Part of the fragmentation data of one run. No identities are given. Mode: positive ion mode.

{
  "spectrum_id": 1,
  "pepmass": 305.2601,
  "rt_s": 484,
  "mzs": [105.0729, 107.0860, 109.1029, 119.0478, 121.1042, 128.0575, 131.0863, 133.1010, 137.1335, 145.1067, 147.1138, 149.0975, 149.1304, 161.0969, 161.1290, 163.1449, 172.1227, 175.1533, 177.1640, 179.1109, 199.1425, 213.1554, 221.1507, 235.1679, 243.2059, 244.1409, 269.2274, 288.2376],
  "intensities": [42, 38, 43, 35, 81, 38, 36, 59, 35, 36, 40, 36, 64, 38, 90, 68, 38, 68, 39, 36, 42, 52, 47, 100, 46, 37, 75, 55]
}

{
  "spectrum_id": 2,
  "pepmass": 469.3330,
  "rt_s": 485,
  "mzs": [173.1111, 185.0588, 221.1374, 226.9548, 265.9689, 318.8987, 336.2176, 337.1341, 338.0117, 353.3209, 356.9774, 385.8433, 397.2944, 409.1907, 413.2625, 429.1782, 437.2551, 448.1414, 451.3530, 453.0754, 462.1556, 466.1643, 466.5336, 467.1774, 467.2911, 467.3440, 467.5355],
  "intensities": [7, 6, 8, 8, 11, 7, 6, 6, 7, 7, 7, 6, 8, 7, 7, 6, 6, 8, 6, 6, 6, 8, 100, 7, 6, 7, 72]
}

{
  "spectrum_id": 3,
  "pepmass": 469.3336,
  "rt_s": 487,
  "mzs": [98.0959, 132.0866, 141.1642, 155.1092, 173.1320, 209.1908, 254.1482, 257.8864, 263.1153, 270.8672, 279.2401, 283.0305, 289.0889, 301.7472, 331.9328, 332.9452, 335.1821, 373.2167, 401.1034, 413.2584, 432.1723, 466.5330, 467.2176, 467.2540, 467.2996, 467.4370, 467.5365, 467.8061],
  "intensities": [14, 24, 15, 16, 16, 19, 25, 15, 16, 16, 15, 16, 16, 23, 19, 20, 14, 18, 19, 16, 14, 100, 14, 16, 29, 18, 44, 16]
}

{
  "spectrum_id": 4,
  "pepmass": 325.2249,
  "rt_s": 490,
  "mzs": [137.1359, 139.0724, 154.1639, 163.0985, 179.0977, 182.1950, 185.1564, 277.0961, 277.2213, 281.1837, 281.7235, 285.2801, 286.3043, 303.1939, 303.2910, 307.1989, 317.1562, 317.2021, 319.1923, 323.1556, 323.2048, 323.2956],
  "intensities": [66, 58, 58, 92, 64, 69, 73, 55, 69, 55, 52, 86, 66, 67, 56, 81, 100, 77, 73, 61, 58, 56]
}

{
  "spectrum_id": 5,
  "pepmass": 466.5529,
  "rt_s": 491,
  "mzs": [147.9662, 157.0634, 165.9343, 166.0856, 199.1033, 205.0666, 249.2200, 254.1831, 264.9359, 282.3213, 283.1746, 287.1197, 303.2667, 327.9422, 329.1037, 330.9149, 382.8315, 407.2326, 427.2962, 428.3236, 449.3217, 451.3700, 463.2729, 463.3435, 463.4999, 463.7834, 464.2605, 464.7947],
  "intensities": [100, 96, 84, 68, 63, 89, 75, 84, 77, 68, 80, 75, 91, 77, 73, 82, 66, 68, 70, 89, 68, 68, 64, 100, 88, 98, 71, 84]
}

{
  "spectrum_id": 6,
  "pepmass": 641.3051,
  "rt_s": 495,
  "mzs": [143.0881, 149.0915, 158.9745, 203.1077, 256.9634, 283.2648, 375.2348, 434.2495, 434.2886, 441.4134, 460.2240, 461.2274, 553.2966, 562.2924, 563.3024, 564.3186, 565.2361, 571.1228, 595.2282, 596.2325, 612.2427, 613.2526, 614.2433, 614.2531, 619.4531, 638.3622, 639.3450, 639.4048],
  "intensities": [17, 16, 21, 16, 19, 18, 16, 39, 17, 17, 18, 22, 16, 54, 34, 16, 20, 18, 17, 16, 16, 33, 18, 16, 16, 18, 23, 100]
}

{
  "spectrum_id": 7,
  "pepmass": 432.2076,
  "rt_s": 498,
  "mzs": [100.0250, 126.0370, 141.9596, 169.0566, 182.0667, 183.0659, 184.0611, 210.1048, 226.9518, 227.1405, 250.1257, 261.1497, 311.2957, 315.3015, 338.1790, 355.6510, 360.2329, 361.2350, 373.0895, 385.7491, 395.1668, 396.2108, 397.2159, 398.2084, 399.2109, 400.2143, 412.6838, 430.3879],
  "intensities": [4, 4, 5, 6, 10, 8, 4, 4, 8, 4, 4, 4, 4, 4, 4, 5, 24, 4, 4, 5, 4, 100, 54, 42, 10, 4, 5, 12]
}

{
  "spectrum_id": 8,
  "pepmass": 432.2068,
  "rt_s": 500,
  "mzs": [119.0824, 126.0418, 137.0309, 151.0464, 169.0546, 182.0655, 222.0999, 225.1412, 226.9532, 239.1273, 248.9620, 252.1422, 302.1982, 304.1713, 339.3111, 340.1621, 360.2373, 361.2426, 365.1025, 365.2686, 396.2115, 397.2144, 398.2119, 399.2098, 429.2709, 429.3135, 430.2697, 430.3174],
  "intensities": [5, 9, 6, 5, 10, 6, 5, 4, 9, 4, 5, 7, 7, 6, 5, 4, 24, 8, 5, 8, 100, 26, 38, 12, 6, 5, 6, 5]
}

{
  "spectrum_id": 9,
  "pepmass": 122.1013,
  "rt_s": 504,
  "mzs": [103.9537, 104.0289, 105.9538, 106.0635, 106.9146, 107.0712, 108.0740, 114.9750],
  "intensities": [19, 22, 24, 70, 16, 100, 35, 15]
}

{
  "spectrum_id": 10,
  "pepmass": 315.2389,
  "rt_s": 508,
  "mzs": [194.9134, 199.1481, 235.1152, 263.2249, 274.9566, 293.9474, 297.1497, 313.1356, 313.2121],
  "intensities": [78, 73, 63, 100, 71, 68, 80, 59, 42]
}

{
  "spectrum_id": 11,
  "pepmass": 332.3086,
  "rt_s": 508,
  "mzs": [105.0731, 109.0301, 122.0958, 149.0234, 155.0794, 168.9780, 172.1722, 213.1524, 248.1873, 262.1089, 314.2070],
  "intensities": [100, 58, 38, 36, 43, 37, 36, 37, 36, 42, 31]
}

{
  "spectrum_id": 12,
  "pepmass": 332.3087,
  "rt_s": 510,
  "mzs": [100.9986, 105.0693, 122.0950, 123.1039, 129.9885, 132.9846, 149.1376, 153.0933, 181.1247, 183.9100, 191.1780, 195.1190, 201.1272, 225.1564, 239.2527, 251.1336, 251.1557, 261.1852, 271.7848, 272.8784, 289.1463, 291.2311, 293.0917, 295.1907, 295.2420, 310.6649, 329.2471, 330.2502],
  "intensities": [20, 100, 72, 26, 18, 20, 21, 23, 19, 18, 18, 22, 24, 17, 18, 17, 28, 19, 18, 17, 23, 18, 20, 20, 19, 20, 13, 25]
}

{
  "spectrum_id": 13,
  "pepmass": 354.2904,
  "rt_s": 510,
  "mzs": [95.0879, 109.1008, 142.0901, 144.0992, 181.2023, 207.1578, 226.9546, 259.2430, 267.2079, 313.2964, 316.2139, 331.3057, 336.2466, 341.1799, 352.2271, 352.2815, 352.3266],
  "intensities": [65, 66, 68, 53, 71, 63, 76, 65, 60, 82, 51, 100, 53, 93, 59, 56, 57]
}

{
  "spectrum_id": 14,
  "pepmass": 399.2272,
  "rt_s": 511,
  "mzs": [109.0655, 195.0823, 204.1842, 214.0834, 241.7713, 253.1911, 257.0786, 271.2440, 273.0168, 273.2239, 277.2153, 281.2223, 293.1397, 299.2703, 307.8585, 313.2134, 325.2342, 364.3128, 367.2053, 379.3081, 381.3160, 396.3748, 396.4025, 397.1866, 397.2667, 397.3205, 397.3897],
  "intensities": [91, 95, 84, 69, 66, 81, 76, 67, 86, 67, 64, 64, 66, 64, 86, 100, 60, 74, 76, 91, 76, 66, 84, 62, 72, 81, 69]
}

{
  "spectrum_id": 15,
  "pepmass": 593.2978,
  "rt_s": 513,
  "mzs": [173.0744, 217.1135, 232.1012, 250.1036, 281.1755, 305.1409, 314.1861, 354.2117, 362.4046, 431.1746, 457.3297, 459.2244, 460.2623, 461.2533, 477.2590, 478.9474, 492.2393, 505.2222, 505.3363, 519.2541, 528.8390, 533.2493, 547.2448, 558.0867, 560.2808, 565.2764, 574.5573, 591.3970],
  "intensities": [53, 49, 52, 46, 48, 58, 50, 43, 46, 49, 48, 48, 50, 42, 66, 42, 50, 66, 50, 53, 42, 100, 65, 48, 62, 71, 43, 42]
}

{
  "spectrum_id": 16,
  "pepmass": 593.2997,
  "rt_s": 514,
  "mzs": [132.9893, 173.0797, 288.9300, 301.2255, 338.1398, 433.2441, 449.2164, 460.2201, 461.2312, 462.2627, 477.1896, 478.2596, 490.2498, 492.2528, 517.2654, 519.2404, 533.2524, 534.2567, 535.2655, 546.7167, 561.2851, 562.2889, 564.2433, 565.2413, 590.3998, 590.9387, 591.2641, 591.4758],
  "intensities": [13, 15, 12, 13, 12, 12, 16, 15, 29, 17, 12, 12, 12, 19, 13, 22, 100, 44, 15, 13, 31, 16, 15, 19, 12, 19, 13, 13]
}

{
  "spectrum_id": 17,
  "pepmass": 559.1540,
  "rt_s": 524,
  "mzs": [149.0432, 151.0175, 159.0752, 199.1512, 208.0356, 209.0414, 223.0684, 224.0644, 225.0636, 283.0520, 285.0144, 287.0108, 301.0600, 301.2122, 302.2153, 303.9308, 319.2402, 357.0618, 358.0690, 371.0964, 372.1075, 373.0977, 374.0917, 413.0769, 489.1932, 542.3890, 557.3569, 557.3993],
  "intensities": [2, 2, 2, 2, 2, 2, 2, 3, 3, 3, 2, 2, 2, 100, 14, 2, 2, 2, 2, 2, 5, 5, 4, 2, 2, 2, 2, 2]
}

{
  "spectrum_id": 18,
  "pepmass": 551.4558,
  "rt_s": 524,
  "mzs": [145.0734, 207.0316, 223.0653, 224.0640, 225.0421, 239.1054, 249.1857, 267.0000, 279.2138, 281.0497, 282.0560, 285.0085, 286.0049, 295.1931, 297.0767, 307.1852, 313.2001, 355.0663, 356.0696, 371.1019, 372.1038, 404.3363, 413.3461, 422.3544, 446.1220, 488.2561, 503.0981, 549.4227],
  "intensities": [12, 16, 39, 15, 28, 11, 12, 16, 11, 20, 14, 17, 13, 31, 12, 12, 19, 29, 11, 100, 32, 11, 15, 28, 19, 12, 11, 16]
}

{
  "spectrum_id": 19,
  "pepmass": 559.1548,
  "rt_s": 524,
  "mzs": [223.0656, 225.0373, 225.0610, 263.1898, 267.9976, 283.0461, 287.0053, 297.0739, 299.0767, 301.1704, 301.2115, 302.2153, 303.2145, 355.0654, 356.0693, 357.0698, 371.1013, 372.0983, 373.1030, 374.0992, 376.0905, 417.7493, 505.1087, 529.3384, 556.3257, 557.3331, 557.3705, 557.4116],
  "intensities": [3, 2, 3, 2, 2, 2, 2, 2, 2, 2, 100, 16, 2, 3, 2, 4, 4, 4, 8, 5, 2, 2, 2, 2, 3, 2, 3, 2]
}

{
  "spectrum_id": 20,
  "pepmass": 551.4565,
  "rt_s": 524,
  "mzs": [149.0431, 151.1007, 207.0348, 209.0126, 209.0500, 223.0637, 223.0981, 225.0452, 266.9995, 281.0496, 285.0091, 287.0137, 287.6901, 289.1535, 295.1939, 296.2251, 297.0838, 298.1046, 299.0629, 300.0637, 355.0708, 371.1002, 372.0992, 404.9110, 413.4490, 422.3440, 484.3503, 520.1528],
  "intensities": [9, 9, 20, 12, 9, 55, 12, 27, 22, 19, 30, 8, 9, 9, 13, 9, 12, 9, 28, 10, 60, 100, 25, 9, 9, 11, 9, 11]
}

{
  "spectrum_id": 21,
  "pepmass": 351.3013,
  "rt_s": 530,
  "mzs": [100.0748, 106.0359, 128.1505, 129.0555, 133.1041, 149.0940, 157.0983, 159.1177, 169.0195, 217.0783, 218.1703, 220.9303, 221.1492, 229.1154, 237.1643, 253.1435, 264.2107, 287.1196, 301.7679, 303.2636, 304.2665, 313.2063, 331.2189, 331.3008, 333.2757, 349.1852, 349.2367, 349.2744],
  "intensities": [15, 9, 9, 9, 9, 8, 8, 8, 9, 8, 7, 7, 7, 9, 7, 8, 7, 9, 10, 18, 9, 8, 12, 14, 8, 100, 9, 8]
}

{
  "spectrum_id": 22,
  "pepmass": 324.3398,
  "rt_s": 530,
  "mzs": [123.1142, 133.0834, 134.1047, 143.1311, 144.1328, 153.1279, 156.1362, 161.1350, 170.1520, 185.1698, 197.1565, 219.2121, 248.9624, 254.2434, 255.2502, 267.2699, 285.2747, 293.0817, 322.2515],
  "intensities": [70, 66, 64, 100, 84, 68, 77, 84, 64, 63, 70, 82, 86, 80, 68, 63, 91, 73, 79]
}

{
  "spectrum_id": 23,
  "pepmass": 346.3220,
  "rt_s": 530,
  "mzs": [105.0709, 175.0988, 180.0924, 210.9502, 249.1100, 298.1730, 325.7511, 329.2011, 331.9074, 339.1944, 344.2327, 344.3449],
  "intensities": [61, 100, 66, 71, 56, 63, 69, 56, 76, 74, 58, 71]
}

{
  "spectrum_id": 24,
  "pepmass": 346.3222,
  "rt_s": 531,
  "mzs": [133.0859, 156.9888, 159.0174, 206.9176, 219.1211, 226.1822, 239.0654, 240.2299, 270.1506, 293.2456, 306.2825, 308.0822, 339.2220, 344.2899],
  "intensities": [72, 83, 78, 98, 83, 85, 67, 93, 67, 65, 100, 87, 74, 70]
}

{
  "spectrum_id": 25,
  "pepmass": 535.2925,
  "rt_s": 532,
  "mzs": [91.0565, 226.9490, 228.0385, 236.2368, 237.1339, 301.2119, 384.2076, 405.2035, 405.2395, 433.2025, 434.2388, 447.2062, 448.2215, 448.3398, 455.3109, 462.2304, 463.2905, 469.3023, 476.2819, 491.2509, 492.2438, 493.2554, 506.2350, 507.2344, 507.2799, 509.2791, 532.3600, 533.5867],
  "intensities": [45, 73, 42, 35, 36, 35, 39, 36, 40, 63, 53, 51, 48, 42, 32, 33, 41, 39, 42, 40, 40, 40, 33, 66, 100, 61, 42, 40]
}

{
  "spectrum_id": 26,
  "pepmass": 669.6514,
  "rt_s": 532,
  "mzs": [190.0957, 204.0877, 249.1135, 327.2345, 346.3075, 347.3117, 347.4098, 349.2668, 349.3246, 351.2258, 365.1720, 371.2168, 385.1807, 385.3279, 389.2459, 390.0887, 427.1404, 436.1701, 441.2679, 463.2079, 471.1536, 501.3276, 503.3079, 529.2286, 600.2102, 607.3887, 667.1594, 667.4041],
  "intensities": [7, 6, 7, 9, 100, 15, 7, 6, 8, 6, 7, 6, 11, 6, 6, 7, 6, 7, 6, 8, 6, 7, 7, 8, 6, 7, 7, 17]
}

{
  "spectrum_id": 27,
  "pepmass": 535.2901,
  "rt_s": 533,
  "mzs": [123.1056, 179.1167, 201.1080, 211.0894, 215.1187, 243.0637, 260.2411, 265.2377, 279.1641, 291.1945, 302.1523, 335.2847, 362.9435, 403.3152, 421.2428, 433.2210, 434.2457, 435.2468, 436.2661, 447.2159, 463.2352, 463.2778, 503.4736, 509.2952, 517.2719, 518.2653, 521.4159, 533.3212],
  "intensities": [64, 58, 49, 57, 54, 54, 58, 46, 64, 61, 60, 66, 63, 47, 60, 69, 89, 100, 54, 98, 52, 53, 51, 53, 49, 51, 51, 59]
}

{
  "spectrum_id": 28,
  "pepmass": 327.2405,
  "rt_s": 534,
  "mzs": [96.0901, 98.0665, 143.0337, 149.1356, 153.1232, 173.9765, 181.1519, 196.1884, 199.1738, 213.2111, 214.1944, 247.2432, 248.2481, 265.2598, 266.2555, 267.2639, 283.2582, 285.2807, 286.2845, 296.6807, 313.2033, 324.3260, 325.1199, 325.1680, 325.1937, 325.2245, 325.2742, 325.3273],
  "intensities": [19, 16, 16, 18, 18, 21, 18, 19, 16, 22, 20, 27, 36, 20, 26, 20, 16, 21, 16, 20, 16, 38, 16, 21, 28, 17, 18, 100]
}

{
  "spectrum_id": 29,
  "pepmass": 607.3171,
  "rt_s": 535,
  "mzs": [144.0781, 173.0762, 232.0895, 249.1514, 252.0528, 321.2143, 323.2137, 327.2273, 328.2320, 330.2062, 339.2199, 340.2301, 357.2383, 383.2411, 387.3387, 431.3461, 432.2186, 487.2529, 492.2618, 507.2358, 519.2278, 523.1941, 533.2486, 535.3038, 551.2631, 570.3969, 603.3986, 605.3874],
  "intensities": [5, 4, 4, 5, 5, 4, 8, 100, 18, 4, 6, 7, 4, 3, 3, 4, 4, 4, 4, 4, 4, 4, 8, 4, 4, 5, 4, 5]
}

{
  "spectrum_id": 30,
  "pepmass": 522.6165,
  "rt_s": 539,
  "mzs": [149.0261, 183.0181, 207.0952, 229.1458, 247.0667, 254.2817, 270.3077, 271.3196, 283.2619, 320.8584, 328.2634, 386.8685, 388.8791, 439.0050, 446.3658, 452.1360, 461.1556, 467.2439, 479.3487, 503.3080, 515.4615, 520.5887],
  "intensities": [83, 90, 96, 100, 69, 69, 94, 79, 92, 71, 67, 67, 90, 69, 92, 83, 69, 71, 87, 73, 67, 67]
}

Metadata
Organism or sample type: Cyanobacteria
Acquired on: maXis
Preparation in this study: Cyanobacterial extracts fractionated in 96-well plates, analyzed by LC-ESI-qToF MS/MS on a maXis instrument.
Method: LC-ESI-qToF MS/MS, maXis
Data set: Cyanobacteria
